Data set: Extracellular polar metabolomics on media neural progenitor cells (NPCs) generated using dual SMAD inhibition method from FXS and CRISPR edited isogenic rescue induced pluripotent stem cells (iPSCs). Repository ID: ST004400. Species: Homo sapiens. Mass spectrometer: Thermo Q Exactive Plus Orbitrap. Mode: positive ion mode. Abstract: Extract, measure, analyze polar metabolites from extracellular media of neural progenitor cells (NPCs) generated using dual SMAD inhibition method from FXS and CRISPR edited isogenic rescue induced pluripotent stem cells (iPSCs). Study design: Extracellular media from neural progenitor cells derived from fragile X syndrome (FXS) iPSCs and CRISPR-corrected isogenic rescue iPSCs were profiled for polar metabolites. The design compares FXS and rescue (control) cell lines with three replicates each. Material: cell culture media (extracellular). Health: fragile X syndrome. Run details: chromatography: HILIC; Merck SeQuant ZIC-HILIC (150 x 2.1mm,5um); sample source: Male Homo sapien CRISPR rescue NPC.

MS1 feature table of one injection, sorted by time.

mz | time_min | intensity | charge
118.134 | 6.89 | 1.5e5 | -
260.058 | 6.89 | 1.4e5 | -
239.160 | 6.89 | 1.3e5 | -
116.126 | 6.89 | 9.1e4 | -
236.139 | 6.89 | 8.8e4 | -
151.061 | 6.89 | 7.9e4 | -
103.087 | 6.89 | 6.2e4 | -
292.186 | 6.89 | 5.7e4 | -
255.100 | 6.91 | 2.7e5 | -
118.082 | 6.91 | 1.8e5 | -
150.112 | 6.91 | 7.5e4 | -
143.081 | 6.93 | 3.5e5 | -
132.149 | 6.93 | 2.0e5 | -
333.168 | 6.93 | 1.1e5 | -
146.129 | 6.93 | 9.4e4 | -
212.084 | 6.93 | 9.0e4 | -
106.099 | 6.93 | 8.9e4 | -
87.056 | 6.93 | 8.1e4 | -
204.087 | 6.93 | 6.8e4 | -
225.131 | 6.96 | 3.4e5 | -
360.179 | 6.96 | 1.9e5 | -
146.154 | 6.96 | 1.5e5 | -
123.078 | 6.96 | 9.8e4 | -
137.082 | 6.98 | 1.3e5 | -
147.149 | 6.98 | 9.4e4 | -
73.077 | 7.01 | 4.8e5 | -
146.081 | 7.01 | 4.6e5 | -
98.072 | 7.01 | 4.5e5 | -
179.154 | 7.01 | 3.8e5 | -
130.123 | 7.01 | 3.6e5 | -
99.092 | 7.01 | 2.9e5 | -
294.202 | 7.01 | 1.7e5 | -
200.058 | 7.01 | 1.2e5 | -
124.041 | 7.01 | 1.1e5 | -
175.108 | 7.01 | 9.9e4 | -
147.091 | 7.01 | 9.4e4 | -
186.160 | 7.01 | 9.3e4 | -
149.082 | 7.01 | 8.6e4 | -
147.055 | 7.01 | 8.0e4 | -
477.204 | 7.01 | 6.9e4 | -
